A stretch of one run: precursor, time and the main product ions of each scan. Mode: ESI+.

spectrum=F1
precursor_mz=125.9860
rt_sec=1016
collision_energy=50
Mass | int
----- | -----
84.9600 | 1.00
70.0651 | 0.85
98.0605 | 0.74
89.9417 | 0.71
67.9481 | 0.66
71.0704 | 0.64
66.0472 | 0.61
//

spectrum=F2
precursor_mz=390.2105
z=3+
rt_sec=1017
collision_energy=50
Mass | int
----- | -----
228.4244 | 1.00
166.1179 | 0.23
293.6478 | 0.22
138.2982 | 0.19
685.0339 | 0.18
//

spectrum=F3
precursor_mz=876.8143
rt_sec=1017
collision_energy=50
Mass | int
----- | -----
228.4318 | 1.00
228.3998 | 0.59
418.1615 | 0.25
370.9516 | 0.25
199.1939 | 0.23
131.7798 | 0.22
//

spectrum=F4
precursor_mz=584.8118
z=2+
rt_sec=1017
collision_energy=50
Mass | int
----- | -----
584.8126 | 1.00
228.4240 | 0.86
187.1087 | 0.57
129.1022 | 0.51
169.1077 | 0.33
777.1962 | 0.31
306.4799 | 0.27
//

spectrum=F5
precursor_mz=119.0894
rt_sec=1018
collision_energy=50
Mass | int
----- | -----
73.0841 | 1.00
103.0544 | 0.47
49.0908 | 0.46
103.4363 | 0.40
//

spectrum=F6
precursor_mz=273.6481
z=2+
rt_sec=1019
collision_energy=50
Mass | int
----- | -----
70.0652 | 1.00
228.4238 | 0.92
110.0714 | 0.83
156.0771 | 0.45
113.7385 | 0.44
221.3967 | 0.41
507.6161 | 0.39
//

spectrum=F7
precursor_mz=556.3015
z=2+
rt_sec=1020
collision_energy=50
Mass | int
----- | -----
468.3971 | 1.00
135.7666 | 0.90
129.1295 | 0.86
//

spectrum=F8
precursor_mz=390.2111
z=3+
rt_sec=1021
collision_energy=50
Mass | int
----- | -----
228.4032 | 1.00
228.4325 | 0.63
166.1543 | 0.47
181.2031 | 0.38
//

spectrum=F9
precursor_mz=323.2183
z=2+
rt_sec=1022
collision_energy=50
Mass | int
----- | -----
228.4093 | 1.00
84.0808 | 0.95
129.1025 | 0.31
379.7334 | 0.25
618.8879 | 0.21
136.7074 | 0.20
200.7415 | 0.17
//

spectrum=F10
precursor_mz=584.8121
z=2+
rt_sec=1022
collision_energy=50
Mass | int
----- | -----
584.8140 | 1.00
228.4049 | 0.50
228.4295 | 0.46
129.1033 | 0.38
1163.9172 | 0.25
149.8988 | 0.25
171.1881 | 0.23
430.2614 | 0.23
128.9033 | 0.22
//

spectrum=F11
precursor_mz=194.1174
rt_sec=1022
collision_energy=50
Mass | int
----- | -----
135.0443 | 1.00
58.0651 | 0.50
136.0117 | 0.28
45.9912 | 0.24
//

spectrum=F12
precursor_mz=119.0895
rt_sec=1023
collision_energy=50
Mass | int
----- | -----
73.0841 | 1.00
74.0605 | 0.43
72.0808 | 0.39
46.0518 | 0.29
//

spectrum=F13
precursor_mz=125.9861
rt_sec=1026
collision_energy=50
Mass | int
----- | -----
70.0651 | 1.00
98.0597 | 0.91
84.9599 | 0.72
//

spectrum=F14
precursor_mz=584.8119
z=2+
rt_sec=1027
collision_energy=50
Mass | int
----- | -----
228.4107 | 1.00
584.8127 | 0.51
220.6240 | 0.22
156.6539 | 0.22
199.0373 | 0.18
//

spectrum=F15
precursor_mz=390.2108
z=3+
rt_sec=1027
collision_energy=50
Mass | int
----- | -----
228.4098 | 1.00
639.2979 | 0.26
152.6879 | 0.24
244.5097 | 0.24
425.4836 | 0.22
151.5388 | 0.21
175.9861 | 0.20
//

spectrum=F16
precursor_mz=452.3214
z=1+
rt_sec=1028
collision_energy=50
Mass | int
----- | -----
228.4016 | 1.00
228.4343 | 0.76
203.7117 | 0.41
267.4035 | 0.32
143.2468 | 0.31
53.4445 | 0.31
67.1811 | 0.31
58.3916 | 0.31
292.4477 | 0.30
84.4933 | 0.30
70.0650 | 0.30
203.7376 | 0.29
140.5910 | 0.29
60.8268 | 0.28
78.4860 | 0.28
124.8308 | 0.27
267.4431 | 0.27
//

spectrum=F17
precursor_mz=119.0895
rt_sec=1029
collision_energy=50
Mass | int
----- | -----
73.0839 | 1.00
104.1108 | 0.70
69.6079 | 0.64
//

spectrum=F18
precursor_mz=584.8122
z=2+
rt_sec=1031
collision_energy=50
Mass | int
----- | -----
584.8191 | 1.00
228.4073 | 0.72
622.4826 | 0.55
385.3503 | 0.54
187.1071 | 0.54
279.3368 | 0.53
364.6944 | 0.52
157.1088 | 0.50
//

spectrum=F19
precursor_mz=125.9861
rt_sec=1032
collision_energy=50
Mass | int
----- | -----
84.9594 | 1.00
70.0650 | 0.86
56.9300 | 0.52
87.0666 | 0.50
61.9917 | 0.49
79.9125 | 0.45
//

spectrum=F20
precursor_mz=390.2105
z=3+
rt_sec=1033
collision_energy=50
Mass | int
----- | -----
228.4052 | 1.00
228.4316 | 0.92
444.0476 | 0.56
167.1670 | 0.54
209.0292 | 0.40
//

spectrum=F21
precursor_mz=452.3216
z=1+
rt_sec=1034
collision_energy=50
Mass | int
----- | -----
228.4286 | 1.00
60.1272 | 0.55
131.9303 | 0.50
251.6989 | 0.49
97.1547 | 0.46
213.3990 | 0.44
139.6380 | 0.42
//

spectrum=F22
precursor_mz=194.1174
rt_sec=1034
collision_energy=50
Mass | int
----- | -----
135.0446 | 1.00
194.1159 | 0.33
95.2122 | 0.33
47.1957 | 0.30
95.1675 | 0.28
89.6494 | 0.28
171.3523 | 0.27
61.5396 | 0.26
//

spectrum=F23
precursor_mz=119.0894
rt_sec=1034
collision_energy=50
Mass | int
----- | -----
73.0842 | 1.00
57.0450 | 0.37
96.9471 | 0.31
56.0497 | 0.30
112.1210 | 0.27
//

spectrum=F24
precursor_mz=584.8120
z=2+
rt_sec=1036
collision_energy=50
Mass | int
----- | -----
228.4335 | 1.00
228.4011 | 0.73
584.8096 | 0.37
794.0314 | 0.26
859.5723 | 0.26
564.3832 | 0.25
238.7578 | 0.25
341.9624 | 0.23
//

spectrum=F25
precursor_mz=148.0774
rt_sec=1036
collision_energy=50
Mass | int
----- | -----
84.0445 | 1.00
85.0842 | 0.77
57.0336 | 0.53
91.4732 | 0.50
94.2012 | 0.49
104.2748 | 0.45
//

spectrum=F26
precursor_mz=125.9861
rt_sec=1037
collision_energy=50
Mass | int
----- | -----
70.0652 | 1.00
84.9603 | 0.92
43.0528 | 0.54
//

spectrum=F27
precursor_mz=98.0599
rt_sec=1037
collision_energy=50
Mass | int
----- | -----
70.0650 | 1.00
98.0602 | 0.64
//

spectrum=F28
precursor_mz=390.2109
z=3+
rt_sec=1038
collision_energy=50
Mass | int
----- | -----
228.4035 | 1.00
228.4334 | 0.51
249.5198 | 0.42
831.3239 | 0.33
610.9013 | 0.32
//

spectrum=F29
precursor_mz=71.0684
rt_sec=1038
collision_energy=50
Mass | int
----- | -----
71.0683 | 1.00
52.1434 | 0.07
//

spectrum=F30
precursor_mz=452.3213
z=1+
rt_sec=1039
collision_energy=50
Mass | int
----- | -----
228.4073 | 1.00
91.0057 | 0.41
366.2622 | 0.34
299.4102 | 0.32
291.9714 | 0.31
//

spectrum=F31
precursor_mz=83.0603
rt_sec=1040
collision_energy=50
Mass | int
----- | -----
83.0602 | 1.00
42.0338 | 0.17
//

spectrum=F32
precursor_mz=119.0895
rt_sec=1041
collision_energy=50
Mass | int
----- | -----
73.0841 | 1.00
72.0808 | 0.44
99.1001 | 0.44
119.0896 | 0.44
//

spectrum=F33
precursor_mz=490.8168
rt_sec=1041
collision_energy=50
Mass | int
----- | -----
364.3852 | 1.00
128.1282 | 0.99
133.0727 | 0.91
453.4986 | 0.89
//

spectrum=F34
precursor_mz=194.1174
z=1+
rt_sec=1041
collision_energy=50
Mass | int
----- | -----
70.0650 | 1.00
98.0601 | 0.79
94.8009 | 0.35
100.7871 | 0.35
115.4559 | 0.34
56.7663 | 0.34
58.7064 | 0.33
44.1370 | 0.32
//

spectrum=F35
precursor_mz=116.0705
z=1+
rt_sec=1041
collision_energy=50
Mass | int
----- | -----
70.0651 | 1.00
116.0706 | 0.22
//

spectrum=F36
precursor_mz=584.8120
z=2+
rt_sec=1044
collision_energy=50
Mass | int
----- | -----
228.4230 | 1.00
167.2463 | 0.31
154.6169 | 0.30
133.6734 | 0.29
196.5640 | 0.28
732.0405 | 0.26
590.3887 | 0.25
//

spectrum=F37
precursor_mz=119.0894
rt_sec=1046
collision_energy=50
Mass | int
----- | -----
73.0841 | 1.00
55.1597 | 0.29
91.6634 | 0.28
94.6207 | 0.28
//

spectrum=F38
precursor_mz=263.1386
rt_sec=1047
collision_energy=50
Mass | int
----- | -----
70.0651 | 1.00
228.4174 | 0.34
93.6537 | 0.07
91.1944 | 0.06
61.7949 | 0.06
//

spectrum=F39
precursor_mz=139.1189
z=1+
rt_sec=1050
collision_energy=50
Mass | int
----- | -----
92.1101 | 1.00
70.0650 | 0.73
122.1418 | 0.48
63.0937 | 0.47
//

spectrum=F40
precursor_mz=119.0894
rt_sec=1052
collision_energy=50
Mass | int
----- | -----
73.0841 | 1.00
74.0599 | 0.37
55.5889 | 0.33
47.5274 | 0.29
78.1186 | 0.29
85.4024 | 0.29
54.9780 | 0.27
//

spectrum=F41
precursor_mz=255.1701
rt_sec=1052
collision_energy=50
Mass | int
----- | -----
86.0963 | 1.00
197.9413 | 0.49
170.9732 | 0.49
160.8987 | 0.46
//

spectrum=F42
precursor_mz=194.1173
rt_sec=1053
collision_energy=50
Mass | int
----- | -----
135.0443 | 1.00
58.0653 | 0.39
187.5305 | 0.36
77.2873 | 0.28
69.5978 | 0.28
78.1010 | 0.26
71.5845 | 0.26
//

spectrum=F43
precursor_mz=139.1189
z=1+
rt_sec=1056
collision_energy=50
Mass | int
----- | -----
70.0651 | 1.00
92.1103 | 0.77
//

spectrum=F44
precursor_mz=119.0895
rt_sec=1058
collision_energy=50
Mass | int
----- | -----
73.0841 | 1.00
72.0810 | 0.51
49.9706 | 0.46
48.1706 | 0.45
//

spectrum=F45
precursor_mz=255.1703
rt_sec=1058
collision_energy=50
Mass | int
----- | -----
86.0966 | 1.00
70.0652 | 0.76
255.1678 | 0.58
190.2332 | 0.56
84.0811 | 0.46
83.0883 | 0.44
69.0703 | 0.38
//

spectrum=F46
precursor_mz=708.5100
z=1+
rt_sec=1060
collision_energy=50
Mass | int
----- | -----
495.2670 | 1.00
327.0768 | 0.74
383.1401 | 0.43
87.0648 | 0.34
//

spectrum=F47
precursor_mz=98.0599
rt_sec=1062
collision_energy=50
Mass | int
----- | -----
70.0649 | 1.00
98.0603 | 0.43
//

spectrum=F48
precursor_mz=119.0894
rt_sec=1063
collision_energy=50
Mass | int
----- | -----
73.0842 | 1.00
109.1094 | 0.30
69.9305 | 0.30
112.0713 | 0.29
//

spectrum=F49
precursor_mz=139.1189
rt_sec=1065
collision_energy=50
Mass | int
----- | -----
70.0653 | 1.00
92.1105 | 0.87
43.9259 | 0.62
//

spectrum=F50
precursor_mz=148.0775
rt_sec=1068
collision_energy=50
Mass | int
----- | -----
84.0444 | 1.00
85.0841 | 0.95
46.2896 | 0.47
79.0029 | 0.42
//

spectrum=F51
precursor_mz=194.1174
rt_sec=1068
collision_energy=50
Mass | int
----- | -----
135.0441 | 1.00
80.5849 | 0.35
166.5533 | 0.32
49.1035 | 0.31
177.3429 | 0.30
68.9743 | 0.30
94.5796 | 0.28
53.8022 | 0.27
//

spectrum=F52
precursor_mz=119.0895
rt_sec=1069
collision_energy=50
Mass | int
----- | -----
73.0841 | 1.00
46.8223 | 0.37
96.6626 | 0.35
103.0531 | 0.35
//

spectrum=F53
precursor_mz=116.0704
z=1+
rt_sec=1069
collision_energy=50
Mass | int
----- | -----
70.0650 | 1.00
116.0705 | 0.22
//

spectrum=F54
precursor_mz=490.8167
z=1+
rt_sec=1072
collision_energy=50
Mass | int
----- | -----
332.8094 | 1.00
290.1458 | 0.94
217.2529 | 0.87
307.0666 | 0.86
//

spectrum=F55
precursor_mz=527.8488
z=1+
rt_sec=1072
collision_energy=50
Mass | int
----- | -----
254.8557 | 1.00
66.8879 | 0.88
83.0664 | 0.84
77.0464 | 0.79
//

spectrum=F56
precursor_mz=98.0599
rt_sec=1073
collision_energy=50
Mass | int
----- | -----
70.0650 | 1.00
98.0598 | 0.40
//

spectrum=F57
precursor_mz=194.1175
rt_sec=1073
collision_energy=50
Mass | int
----- | -----
135.0442 | 1.00
194.1166 | 0.53
58.0652 | 0.34
107.0499 | 0.32
57.0702 | 0.30
78.9466 | 0.30
//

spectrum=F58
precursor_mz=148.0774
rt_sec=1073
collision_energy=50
Mass | int
----- | -----
84.0444 | 1.00
84.0803 | 0.42
79.1879 | 0.40
103.9314 | 0.38
50.6175 | 0.34
//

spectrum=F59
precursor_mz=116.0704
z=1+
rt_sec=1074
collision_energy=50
Mass | int
----- | -----
70.0650 | 1.00
116.0705 | 0.21
//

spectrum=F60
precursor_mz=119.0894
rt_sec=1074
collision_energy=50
Mass | int
----- | -----
73.0841 | 1.00
72.0810 | 0.45
103.0548 | 0.38
59.0600 | 0.28
//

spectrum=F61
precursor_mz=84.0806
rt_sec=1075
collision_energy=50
Mass | int
----- | -----
84.0807 | 1.00
56.0494 | 0.28
//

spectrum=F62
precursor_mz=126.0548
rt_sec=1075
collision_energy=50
Mass | int
----- | -----
126.0547 | 1.00
70.0651 | 0.52
//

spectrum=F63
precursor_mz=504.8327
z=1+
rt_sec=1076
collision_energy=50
Mass | int
----- | -----
228.4041 | 1.00
228.4348 | 0.58
220.5352 | 0.26
188.6280 | 0.23
98.7889 | 0.23
57.4624 | 0.23
110.1452 | 0.22
193.2817 | 0.22
94.7301 | 0.21
93.8669 | 0.20
63.6258 | 0.19
56.1835 | 0.19
//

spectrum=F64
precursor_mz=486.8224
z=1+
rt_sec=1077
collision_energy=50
Mass | int
----- | -----
228.4109 | 1.00
407.8194 | 0.26
71.4879 | 0.22
247.5717 | 0.21
271.6485 | 0.20
191.2585 | 0.20
329.5877 | 0.19
70.3928 | 0.19
87.1301 | 0.19
156.0573 | 0.18
//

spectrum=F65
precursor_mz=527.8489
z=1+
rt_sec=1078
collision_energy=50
Mass | int
----- | -----
228.4330 | 1.00
228.4006 | 1.00
72.7608 | 0.30
523.7830 | 0.29
303.5188 | 0.27
128.7747 | 0.27
//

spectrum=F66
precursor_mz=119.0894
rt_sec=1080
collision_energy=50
Mass | int
----- | -----
73.0842 | 1.00
41.4774 | 0.31
105.2280 | 0.28
68.8004 | 0.27
44.8981 | 0.26
89.7534 | 0.25
//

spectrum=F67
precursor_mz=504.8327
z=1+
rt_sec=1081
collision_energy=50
Mass | int
----- | -----
228.4214 | 1.00
165.9741 | 0.26
194.8922 | 0.26
122.1805 | 0.23
//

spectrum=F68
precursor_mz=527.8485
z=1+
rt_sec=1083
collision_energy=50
Mass | int
----- | -----
228.4264 | 1.00
84.4306 | 0.53
90.6516 | 0.49
//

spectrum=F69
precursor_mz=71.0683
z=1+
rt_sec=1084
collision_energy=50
Mass | int
----- | -----
71.0684 | 1.00
50.1609 | 0.07
//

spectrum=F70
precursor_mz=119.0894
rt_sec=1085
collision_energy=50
Mass | int
----- | -----
73.0839 | 1.00
94.9433 | 0.44
40.1712 | 0.41
//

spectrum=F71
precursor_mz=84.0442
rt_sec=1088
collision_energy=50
Mass | int
----- | -----
84.0444 | 1.00
56.0495 | 0.98
//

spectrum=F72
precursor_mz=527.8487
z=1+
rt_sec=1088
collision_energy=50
Mass | int
----- | -----
228.4331 | 1.00
228.4029 | 0.73
322.4217 | 0.42
88.6684 | 0.37
131.0742 | 0.35
354.0490 | 0.35
404.1931 | 0.35
195.3094 | 0.33
//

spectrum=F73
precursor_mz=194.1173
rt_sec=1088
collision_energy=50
Mass | int
----- | -----
135.0445 | 1.00
194.1195 | 0.57
165.1800 | 0.52
96.1023 | 0.44
95.9967 | 0.41
//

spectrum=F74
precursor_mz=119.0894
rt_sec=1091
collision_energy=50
Mass | int
----- | -----
73.0842 | 1.00
72.0807 | 0.83
41.8859 | 0.46
44.5416 | 0.44
52.0278 | 0.42
56.6315 | 0.42
61.8262 | 0.41
99.3456 | 0.41
//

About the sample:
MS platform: Thermo Orbitrap Exploris 240
Run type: blank
Run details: material: Bacterial cells
Title: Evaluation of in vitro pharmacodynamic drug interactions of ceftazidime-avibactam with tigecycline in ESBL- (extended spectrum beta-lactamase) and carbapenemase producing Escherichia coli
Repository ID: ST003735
